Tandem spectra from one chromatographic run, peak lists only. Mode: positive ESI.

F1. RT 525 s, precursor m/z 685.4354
'685.435' '100'

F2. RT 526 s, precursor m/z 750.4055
'198.974' '7'; '551.333' '4'; '685.435' '7'; '709.380' '100'; '710.382' '56'; '711.381' '41'; '712.386' '18'

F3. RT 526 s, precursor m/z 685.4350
'685.435' '100'

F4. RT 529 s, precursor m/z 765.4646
'101.071' '10'; '195.003' '10'; '198.974' '42'; '487.238' '7'; '509.229' '10'; '575.497' '5'; '763.444' '8'; '765.465' '100'

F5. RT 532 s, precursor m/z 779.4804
'198.975' '39'; '216.984' '12'; '524.228' '6'; '537.249' '6'; '779.479' '100'

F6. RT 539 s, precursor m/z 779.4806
'198.974' '47'; '216.986' '19'; '226.951' '5'; '779.480' '100'

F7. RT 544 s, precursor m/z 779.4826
'195.005' '3'; '198.976' '45'; '199.976' '4'; '216.984' '6'; '511.237' '4'; '779.482' '100'

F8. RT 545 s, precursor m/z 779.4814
'195.004' '3'; '198.976' '48'; '216.984' '6'; '226.951' '5'; '779.481' '100'

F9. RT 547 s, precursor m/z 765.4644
'176.993' '4'; '195.003' '8'; '198.975' '55'; '216.987' '7'; '226.954' '3'; '299.206' '3'; '301.213' '3'; '435.186' '4'; '487.243' '6'; '489.259' '3'; '509.222' '8'; '510.230' '3'; '575.505' '5'; '763.469' '4'; '765.466' '100'

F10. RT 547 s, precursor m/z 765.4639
'176.994' '5'; '195.005' '4'; '198.975' '59'; '216.987' '9'; '226.952' '3'; '301.211' '3'; '487.237' '6'; '489.262' '6'; '509.230' '5'; '575.504' '5'; '763.438' '4'; '765.466' '100'

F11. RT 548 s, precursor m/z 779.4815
'198.975' '60'; '216.986' '6'; '315.226' '3'; '501.255' '3'; '509.227' '3'; '537.256' '3'; '761.464' '3'; '779.481' '100'

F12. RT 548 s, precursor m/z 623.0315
'168.004' '4'; '216.923' '4'; '226.954' '5'; '274.931' '4'; '289.939' '4'; '290.933' '4'; '331.959' '6'; '333.952' '4'; '351.957' '8'; '353.953' '4'; '373.970' '4'; '393.970' '17'; '394.985' '4'; '395.965' '5'; '413.976' '8'; '415.971' '12'; '455.987' '14'; '457.983' '6'; '475.998' '17'; '477.988' '24'; '478.983' '5'; '496.004' '4'; '540.005' '69'; '541.010' '8'; '558.015' '29'; '620.446' '6'; '621.409' '4'; '623.031' '100'

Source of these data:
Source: Escherichia coli
Acquired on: impact HD
Preparation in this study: Dried culture extracted with methanol-water (4:1); UltiMate 3000 UPLC, Kinetex C18 1.7 um 50x2.1 mm column, Bruker maXis Impact Q-TOF, ESI positive mode.
Strain: BL21
Genotype: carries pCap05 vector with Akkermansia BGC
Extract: methanol-water (4:1)
Title: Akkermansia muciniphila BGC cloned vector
